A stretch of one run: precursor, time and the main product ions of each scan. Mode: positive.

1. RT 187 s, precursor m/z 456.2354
{86.0960(5) 120.0818(5) 129.0999(6) 131.1138(4) 136.0750(100) 137.0798(6) 169.1346(7) 217.1353(11) 218.1402(5) 227.1049(6) 229.1173(5) 230.1577(6) 235.1441(25) 236.1458(11) 248.1322(4) 263.0873(4) 263.1343(17) 292.1336(8) 325.1705(12) 328.6625(4) 363.0765(4) 383.2307(6) 393.1837(6) 404.1954(5) 405.2083(8) 406.2210(8) 430.7071(5) 454.2237(4)}

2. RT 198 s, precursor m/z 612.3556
{110.0696(19) 129.1013(19) 136.0752(25) 171.1465(45) 197.1266(15) 199.1086(33) 199.1466(52) 200.1451(18) 217.1329(13) 227.1063(38) 228.1365(11) 245.1137(58) 253.1881(15) 298.2093(17) 299.2145(16) 304.1464(12) 321.0845(14) 342.1811(12) 344.1809(100) 345.1834(19) 346.1862(12) 395.2660(15) 455.2732(19) 456.2669(19) 486.2682(16) 555.3339(13) 583.3229(56) 584.3257(20)}

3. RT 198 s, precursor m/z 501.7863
{86.0968(16) 112.0874(6) 127.0865(7) 129.1001(7) 136.0738(25) 148.0133(5) 155.0820(17) 183.1486(15) 185.1641(30) 186.1715(10) 213.1617(24) 217.1321(7) 229.1538(100) 230.1578(6) 233.1361(8) 245.1302(26) 246.1318(8) 252.1349(8) 261.1242(9) 280.1766(6) 286.1766(22) 316.1887(5) 337.2249(6) 342.1752(5) 359.2181(6) 376.2195(8) 383.2345(33) 384.2335(17)}

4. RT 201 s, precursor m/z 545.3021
{86.0967(26) 116.0719(18) 120.0796(21) 155.0824(18) 156.0911(14) 173.1286(64) 201.1226(44) 202.1288(14) 211.1096(13) 229.1521(100) 230.1599(18) 233.1252(13) 272.1518(13) 286.1676(29) 300.1859(22) 301.1973(26) 342.1747(16) 355.1999(15) 383.2303(55) 384.2338(54) 400.2056(13) 403.2414(12) 411.6769(14) 428.6801(21) 453.2125(17) 454.2065(13) 485.2264(33) 485.7213(17)}

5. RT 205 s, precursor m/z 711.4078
{120.0793(11) 129.1017(9) 167.0811(9) 171.1113(7) 183.1488(8) 199.1070(7) 227.1004(35) 230.1230(8) 296.1982(11) 297.1929(7) 344.1822(100) 345.1835(10) 397.2425(31) 425.2154(10) 427.2642(7) 428.2087(7) 454.2333(10) 455.2667(7) 472.2538(7) 475.7878(9) 491.2447(7) 496.3070(35) 497.3163(8) 583.3198(30) 584.3218(17) 638.7782(7) 656.3507(7) 682.4060(7)}

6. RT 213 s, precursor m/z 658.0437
{84.0423(20) 84.0833(12) 110.0750(13) 115.8885(14) 120.0777(28) 129.1038(17) 186.1006(13) 211.1418(12) 245.1127(100) 246.1165(40) 315.1622(13) 342.1813(20) 353.1813(12) 356.1347(12) 359.1990(12) 443.7582(14) 455.2659(31) 456.2664(23) 472.2872(20) 511.1517(13) 522.3254(17) 535.7634(13) 583.3301(30) 584.3182(30) 589.0305(12) 638.3489(19) 648.0731(14) 656.0828(13)}

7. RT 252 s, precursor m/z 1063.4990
{91.0513(10) 129.1038(16) 136.0777(9) 137.0791(10) 173.0902(10) 183.1469(9) 189.0700(10) 207.0922(10) 211.1472(19) 243.1425(10) 247.1239(10) 294.1406(11) 378.2437(12) 438.1888(10) 460.1955(12) 497.7363(10) 532.6402(13) 580.9291(12) 595.2518(12) 597.2310(13) 620.3329(10) 736.7773(12) 780.4270(9) 876.4214(9) 934.4479(10) 1020.7875(11) 1057.2478(11) 1063.4912(100)}

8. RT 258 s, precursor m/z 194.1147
{101.9496(8) 103.0219(5) 105.0666(5) 107.0500(46) 109.0647(5) 116.9709(5) 124.0776(8) 131.0015(5) 132.9301(15) 134.0958(5) 134.9225(4) 135.0437(100) 136.0437(5) 137.0413(5) 137.0692(9) 137.9664(5) 139.1211(6) 141.9718(7) 154.0526(8) 154.0725(6) 155.9719(5) 157.0135(7) 165.0482(7) 167.0295(5) 177.0709(5) 194.1180(9)}

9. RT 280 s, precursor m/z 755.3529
{97.0012(5) 120.0804(8) 136.0811(5) 138.0642(4) 145.0499(6) 178.0998(5) 252.1547(5) 322.6795(5) 368.9101(5) 387.1878(6) 418.8811(4) 444.1863(4) 451.3008(4) 468.2617(5) 469.7609(4) 474.8357(4) 541.7946(4) 545.9717(4) 560.0146(4) 566.8225(5) 591.9380(5) 593.2946(8) 595.2917(4) 610.9477(5) 616.0530(4) 632.3435(4) 649.0629(4) 755.3519(100)}

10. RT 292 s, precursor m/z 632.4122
{355.2635(100) 356.2671(25) 373.2733(25) 374.2762(5) 431.2758(8) 447.2421(13) 448.2420(4) 465.2530(24) 466.2547(6) 483.2625(8)}

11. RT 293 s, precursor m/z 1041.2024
{355.2630(26) 356.2656(8) 373.2744(53) 374.2768(17) 623.4060(13) 623.9105(13) 632.4123(100) 632.9139(76) 633.4169(28) 633.9190(14) 799.5728(4) 817.5827(29) 818.5829(12) 836.5620(6) 837.0558(5) 837.5665(4) 855.5292(64) 856.5363(30) 857.5319(9)}

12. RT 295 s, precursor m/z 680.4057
{101.0725(6) 355.2629(100) 356.2685(41) 357.2713(8) 373.2734(57) 374.2737(8) 401.2485(8) 410.2593(9) 419.7638(6) 428.2728(6) 428.7702(7) 437.2763(15) 438.2718(9) 447.2367(11) 465.2523(14) 466.2516(6) 605.4054(5) 623.4044(18) 623.8965(7) 624.1965(8) 624.3703(7) 625.4279(5) 632.4247(19) 647.1592(6) 651.8928(13) 660.3901(8) 661.0967(5) 678.0775(5)}

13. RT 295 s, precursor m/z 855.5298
{230.1129(4) 235.1297(3) 244.0810(4) 285.1010(3) 373.2758(7) 374.2802(6) 431.2803(10) 447.2022(3) 447.2540(16) 449.2596(6) 453.2567(6) 465.2535(17) 466.2643(6) 467.2564(3) 634.0058(4) 635.7023(4) 644.0204(4) 651.3792(10) 665.8339(4) 669.2434(3) 669.3627(4) 709.4078(3) 717.0829(4) 720.2139(4) 773.9061(4) 783.3877(5) 819.0410(4) 855.5323(100)}

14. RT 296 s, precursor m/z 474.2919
{109.1010(5) 133.1074(5) 133.9640(5) 145.0981(5) 161.1341(5) 186.0797(5) 201.1676(5) 209.1303(5) 228.1887(5) 229.1507(5) 245.1573(6) 295.2484(5) 355.2670(85) 356.2664(21) 360.1884(5) 373.2742(11) 414.2586(5) 417.2294(9) 429.2495(7) 431.2767(100) 432.2369(6) 432.2846(21) 433.2763(7) 447.2442(56) 448.2423(15) 449.2832(19) 465.2528(54) 466.2564(30)}

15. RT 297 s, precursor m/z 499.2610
{210.9991(5) 231.2500(4) 254.8988(4) 255.2081(4) 282.8934(5) 355.2640(18) 363.8941(5) 375.8712(6) 389.0324(5) 405.0682(4) 427.2065(5) 435.2401(9) 438.7360(4) 453.2600(100) 454.2654(27) 455.2680(8) 462.1035(5) 468.2498(4) 471.2825(8) 472.2709(5) 493.2790(4)}

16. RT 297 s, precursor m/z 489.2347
{80.9476(29) 110.0721(6) 123.0800(8) 133.1004(7) 199.1461(7) 225.1596(7) 227.1832(9) 355.2586(15) 386.0580(7) 393.2181(6) 411.2194(8) 420.2263(6) 429.2292(10) 431.2393(11) 431.2815(9) 433.2372(18) 438.2189(6) 447.2411(50) 448.2488(9) 449.2861(9) 453.2690(9) 454.2626(14) 456.2590(8) 465.2514(100) 466.2466(9) 483.2580(24) 484.2604(11) 489.2367(15)}

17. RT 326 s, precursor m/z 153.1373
{77.0368(4) 82.0661(5) 96.0829(10) 98.9895(4) 113.9699(8) 125.0932(8) 125.1080(13) 127.0862(8) 137.1080(6) 153.1381(100)}

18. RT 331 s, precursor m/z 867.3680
{173.0597(7) 200.9480(13) 203.0636(7) 230.1212(7) 231.9127(5) 244.9679(7) 336.8504(6) 399.1295(6) 419.1831(5) 437.2006(6) 441.6938(7) 453.1333(10) 453.1689(100) 454.1667(36) 455.1649(16) 456.3976(8) 480.2321(7) 494.7907(6) 518.7318(6) 522.2467(6) 528.8243(6) 627.7793(7) 640.3140(7) 650.7690(6) 741.4417(6) 748.6068(7) 768.8657(6) 814.6442(6)}

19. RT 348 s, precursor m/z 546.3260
{147.0020(7) 171.0972(8) 172.0372(8) 198.8978(7) 268.1516(8) 270.9660(9) 272.8958(12) 288.8555(6) 300.8958(11) 316.8818(8) 319.1568(6) 336.0882(8) 346.1559(10) 360.8091(6) 376.8359(6) 386.8446(8) 397.2787(9) 422.8864(7) 431.2453(6) 434.1790(8) 446.9000(7) 459.2728(6) 471.2454(6) 475.8790(9) 491.3132(9) 508.5770(11) 526.9969(10) 546.3219(100)}

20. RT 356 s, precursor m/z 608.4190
{247.1691(5) 339.2682(4) 357.2791(100) 358.2837(31) 359.2874(4) 394.2670(4) 403.2688(4) 431.2485(14) 449.2560(26) 450.2591(9) 467.2684(15) 608.4238(4)}

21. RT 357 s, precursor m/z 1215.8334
{431.2557(5) 437.2632(8) 823.5388(100) 824.5441(46) 825.5453(15) 829.5576(12)}

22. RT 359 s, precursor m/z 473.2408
{80.9462(41) 107.0861(12) 120.0746(9) 135.1156(8) 137.0159(11) 197.9169(9) 200.9530(10) 343.1363(10) 344.9184(10) 394.2328(9) 395.2327(22) 397.2713(9) 401.2416(10) 413.2286(22) 415.2321(21) 415.2857(74) 427.9520(9) 431.2491(100) 431.3723(9) 431.7491(13) 432.2439(15) 433.2521(8) 433.2998(11) 437.2617(35) 438.2705(27) 439.2661(8) 449.2593(46) 467.2624(9)}

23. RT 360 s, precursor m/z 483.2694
{437.2627(100) 438.2660(34) 439.2692(12)}

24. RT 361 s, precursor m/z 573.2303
{135.1172(9) 220.9252(8) 221.1106(13) 254.9629(9) 262.0394(13) 278.1482(14) 303.1172(8) 322.9489(9) 369.1134(7) 377.2454(8) 391.1824(6) 395.3463(11) 431.2412(15) 437.2625(100) 438.2830(14) 439.2782(17) 449.2560(10) 454.8254(9) 461.2292(8) 489.2338(9) 502.7173(7) 505.2407(6) 506.2417(13) 517.2108(8) 524.9048(7) 537.2019(6) 537.3203(12) 545.1751(8)}

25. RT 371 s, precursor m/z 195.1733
{78.0466(11) 83.0477(6) 84.9579(14) 107.0485(71) 108.0518(9) 120.0809(11) 135.0440(100) 135.1180(9) 136.0463(17) 136.1025(8) 139.1133(18) 153.9551(5) 164.1293(7) 169.1271(8) 182.0480(9) 195.1768(14)}

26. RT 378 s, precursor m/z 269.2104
{84.0775(20) 85.0994(21) 100.9539(24) 109.1016(33) 134.0698(19) 135.1192(34) 186.2215(100) 213.1354(46) 249.0856(37) 260.0556(21)}

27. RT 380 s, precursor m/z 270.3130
{95.0509(16) 105.0671(21) 133.0663(41) 152.9516(19) 184.2028(18) 186.2208(100) 204.1291(14) 214.1342(19) 254.1448(13)}

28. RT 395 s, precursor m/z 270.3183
{88.0742(11) 124.0877(12) 133.1030(8) 149.1239(11) 184.2055(10) 186.0920(9) 186.2202(57) 191.1344(10) 196.0788(7) 213.0713(8) 228.2416(8) 230.0764(9) 252.1505(8) 254.2447(7) 270.3151(100)}

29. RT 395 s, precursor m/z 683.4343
{158.9605(5) 174.9511(5) 175.0312(5) 181.0816(4) 200.9489(7) 216.9476(7) 273.1784(4) 276.8953(5) 295.1272(6) 316.6897(7) 333.1656(5) 344.3164(6) 345.2536(6) 346.2431(5) 346.7941(5) 349.1018(5) 368.1823(7) 368.8918(4) 377.2181(6) 388.8490(4) 390.8903(4) 393.1970(4) 435.2379(8) 501.0195(5) 524.7044(5) 593.0081(5) 599.0414(7) 683.4357(100)}

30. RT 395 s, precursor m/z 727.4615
{80.9489(7) 158.9567(5) 226.9512(9) 240.9851(7) 248.8804(6) 311.1568(5) 320.8627(5) 342.8028(9) 352.8395(9) 365.1201(9) 386.8444(8) 388.8485(8) 389.8336(6) 390.8788(5) 391.1949(6) 398.2751(6) 445.3542(6) 520.0150(4) 527.1607(7) 530.8884(8) 541.0979(5) 655.1356(5) 661.2419(4) 669.4135(4) 685.4283(5) 700.8007(4) 725.1356(8) 727.4642(100)}

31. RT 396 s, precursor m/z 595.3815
{90.9744(6) 127.0702(4) 132.9910(5) 162.9073(5) 170.1046(5) 174.9489(5) 175.1494(7) 184.8900(10) 190.9239(4) 213.0404(4) 213.0549(5) 221.1213(6) 249.1089(4) 250.8802(4) 252.8710(11) 253.8788(5) 294.8694(5) 320.8585(8) 336.9238(6) 420.8605(4) 463.7439(5) 578.2197(4) 578.2803(4) 592.3893(4) 592.5632(5) 592.9626(4) 593.5674(4) 595.3807(100)}

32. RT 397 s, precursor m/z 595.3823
{96.0514(2) 119.0153(3) 120.9872(3) 128.9554(4) 150.0155(3) 170.0935(4) 184.8865(5) 185.8832(3) 186.0795(4) 190.9264(2) 200.9483(3) 222.9624(3) 231.2153(3) 238.9293(3) 252.8800(11) 255.1240(3) 297.0019(2) 312.3183(7) 320.8638(4) 326.8913(5) 347.1590(2) 365.1956(3) 396.0180(3) 420.3033(3) 509.2827(4) 592.5774(3) 593.2194(4) 595.3806(100)}

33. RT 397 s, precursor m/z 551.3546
{85.0481(5) 90.0539(5) 142.9468(3) 148.9325(4) 186.9712(5) 187.9718(4) 197.0789(4) 199.0935(4) 211.0413(5) 216.9204(3) 259.1763(5) 268.3049(4) 280.9547(4) 309.1846(4) 345.1948(3) 345.2356(9) 375.1922(4) 378.8242(4) 391.2374(4) 410.1824(4) 437.2685(5) 465.2464(3) 466.2507(3) 495.0344(7) 513.3591(4) 548.8258(3) 549.3918(4) 551.3558(100)}

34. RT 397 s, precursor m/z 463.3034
{83.0601(6) 120.9901(11) 144.9957(13) 185.8903(10) 188.0665(9) 189.0256(12) 230.2491(12) 283.7956(9) 331.1084(12) 344.8002(6) 346.7897(7) 379.1942(11) 447.2663(9) 461.2823(5) 463.3038(100)}

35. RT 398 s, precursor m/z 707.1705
{90.9775(25) 135.0026(15) 200.9563(7) 226.8721(10) 226.9582(24) 227.0506(10) 257.0302(10) 306.8827(9) 317.1030(10) 322.8920(8) 330.1549(10) 339.1583(13) 346.7901(8) 358.8479(13) 365.1672(10) 432.9234(7) 437.9271(10) 458.8314(14) 474.2717(9) 499.8301(9) 537.0740(13) 539.0032(14) 546.2732(9) 629.9476(9) 660.1495(11) 662.9041(8) 705.4825(11) 707.1675(100)}

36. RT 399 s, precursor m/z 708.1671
{82.9443(18) 132.9908(16) 158.9634(31) 160.9665(19) 184.8946(20) 200.9497(38) 215.1380(20) 221.1909(19) 226.8760(18) 229.9034(18) 264.9256(21) 266.8648(28) 293.1708(19) 299.1251(16) 346.7894(20) 365.0154(19) 405.1960(16) 415.7896(28) 430.2602(18) 437.1932(22) 450.9457(33) 457.0973(18) 512.2034(21) 606.5413(20) 617.5006(20) 665.3405(32) 668.9798(25) 708.1734(100)}

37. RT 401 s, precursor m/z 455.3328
{184.9802(7) 185.8887(14) 251.8815(6) 252.8722(10) 256.2801(14) 264.8571(8) 297.0903(7) 314.2047(10) 324.0027(9) 372.2777(6) 372.9699(6) 437.2133(6) 438.2126(6) 453.2263(5) 455.3365(100)}

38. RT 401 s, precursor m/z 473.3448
{132.9865(8) 140.0689(9) 141.1310(9) 198.9986(9) 200.9494(23) 242.1080(9) 247.9968(8) 250.9929(12) 289.0825(9) 375.0652(11) 409.3155(8) 415.2094(6) 471.3377(8) 473.3459(100)}

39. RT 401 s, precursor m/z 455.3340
{80.0227(9) 164.9317(7) 171.0060(7) 184.8825(17) 252.8715(13) 298.9943(8) 309.2283(6) 316.0179(7) 317.2074(6) 365.1711(5) 437.2114(6) 439.2794(8) 452.2901(4) 452.4004(5) 453.3248(6) 453.7906(6) 455.3337(100)}

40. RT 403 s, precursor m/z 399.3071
{128.9535(4) 147.1218(6) 158.9649(5) 184.8888(5) 219.1415(6) 226.9497(5) 253.1007(6) 287.0314(5) 299.0496(9) 312.2943(10) 399.3102(100)}

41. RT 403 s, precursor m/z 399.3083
{107.0338(9) 109.0622(10) 184.0758(9) 184.8891(6) 261.1868(8) 291.1377(7) 293.1686(7) 335.1379(8) 338.1692(6) 353.2146(5) 381.2939(11) 396.4268(8) 399.3062(100)}

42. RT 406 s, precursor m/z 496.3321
{83.0606(32) 90.9764(91) 120.9862(10) 158.9648(73) 159.9721(18) 171.0991(8) 184.8868(17) 185.8905(6) 226.9495(100) 256.2651(11) 294.8595(7) 330.1018(8) 346.7686(8) 361.2327(6) 362.9142(8) 381.1816(9) 441.3488(10) 489.7668(7) 494.3661(6) 496.3264(71)}

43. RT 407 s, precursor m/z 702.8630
{158.9649(10) 184.0723(5) 191.0312(7) 200.9556(13) 226.9513(100) 227.9560(8) 294.9308(6) 350.3383(10) 352.9115(5) 359.0047(5) 362.8561(10) 362.9236(10) 363.0394(6) 364.9628(5) 366.9433(6) 369.0037(6) 377.2575(9) 379.1087(6) 389.2223(6) 411.1401(5) 430.8470(13) 431.2765(5) 437.2069(6) 482.7294(6) 498.8468(8) 518.1779(6) 593.0237(6) 615.3378(7)}

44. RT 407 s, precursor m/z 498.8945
{90.9768(100) 140.0754(9) 158.9651(87) 163.0786(9) 182.9003(7) 184.8902(19) 185.8876(8) 212.2387(8) 217.1917(8) 226.9487(15) 252.8763(10) 295.9920(10) 318.2108(6) 346.7940(6) 351.0999(9) 360.1505(7) 361.8091(6) 365.2580(9) 408.8033(8) 441.2997(7) 453.2532(9) 472.9988(7) 478.7918(9) 496.2992(9) 496.4462(12) 496.8263(35) 496.8737(8) 497.3279(26)}

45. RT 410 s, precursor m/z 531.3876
{90.9748(11) 116.0827(6) 158.9598(5) 181.0472(5) 184.8873(3) 190.0484(5) 190.1147(5) 190.9152(5) 192.9152(6) 197.0774(5) 200.9522(12) 229.1547(5) 250.8722(4) 280.1425(6) 283.2622(9) 303.8586(4) 312.2959(3) 348.3151(7) 398.8820(4) 403.3325(4) 409.0913(4) 447.2795(6) 465.2556(5) 466.2972(10) 528.4867(4) 529.3863(5) 531.3846(100)}

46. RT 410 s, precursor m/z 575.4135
{135.0054(10) 179.0720(9) 184.8893(8) 217.1983(5) 238.9718(7) 256.2753(6) 256.9654(5) 263.9123(7) 264.9806(8) 274.1240(9) 305.0565(5) 311.1300(5) 346.7848(4) 357.1934(6) 379.2122(6) 384.8627(6) 389.2076(6) 437.1888(5) 437.2632(5) 437.8237(5) 453.2306(5) 472.0383(6) 520.3189(4) 559.3210(5) 570.5192(11) 573.4297(9) 573.4736(5) 575.4136(100)}

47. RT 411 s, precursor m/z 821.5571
{148.9852(8) 174.9487(8) 184.0719(18) 184.8910(9) 243.9380(9) 269.9499(7) 310.9326(10) 336.9187(10) 352.9065(7) 354.9253(9) 406.2798(8) 411.0883(10) 431.2954(7) 472.9029(8) 509.3511(8) 547.2326(7) 555.2341(7) 567.7962(9) 625.0852(6) 635.1602(8) 684.9730(9) 716.0837(7) 751.5386(7) 754.6516(9) 776.9628(8) 780.1158(8) 786.3961(7) 821.5563(100)}

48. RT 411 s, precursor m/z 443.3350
{128.9553(8) 188.0285(8) 233.1486(7) 262.1300(6) 262.8652(6) 287.8841(9) 302.8660(8) 311.1552(6) 426.3059(10) 443.3347(100)}

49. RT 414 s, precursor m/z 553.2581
{90.9763(6) 140.0670(7) 195.0985(5) 200.9476(8) 226.9535(18) 230.9829(7) 238.9279(6) 251.1637(8) 255.2308(8) 284.8140(6) 311.2953(8) 330.8816(6) 348.9835(8) 349.2157(7) 375.2141(7) 379.2004(5) 419.1603(7) 419.1924(25) 421.1852(8) 465.2530(8) 550.6240(95) 551.3597(12) 551.6302(54) 553.2535(100)}

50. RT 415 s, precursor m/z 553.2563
{90.9783(3) 133.0647(4) 158.9666(8) 200.9466(2) 212.9443(2) 216.9216(6) 226.9372(3) 238.9270(2) 241.0816(2) 242.8565(2) 260.2986(6) 285.1156(3) 285.1702(3) 337.1560(3) 339.2539(3) 345.2508(2) 346.9812(3) 371.0318(3) 419.1772(9) 458.8707(4) 505.2004(3) 505.2471(2) 506.1599(2) 550.6254(37) 550.7092(3) 551.3516(3) 551.6398(10) 553.2551(100)}

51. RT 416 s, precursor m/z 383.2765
{125.0172(5) 128.9516(7) 137.0955(4) 209.0826(10) 224.0959(6) 353.1813(5) 353.8555(3) 354.1502(6) 367.2869(5) 383.2779(100)}

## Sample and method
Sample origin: Enterococcus faecium
Mass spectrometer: maXis
Material: bacterial culture
Time: 72 h anaerobic incubation
Method: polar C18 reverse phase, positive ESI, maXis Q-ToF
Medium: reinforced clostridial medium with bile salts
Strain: Enterococcus faecium ERV99
Extract: methanol
Data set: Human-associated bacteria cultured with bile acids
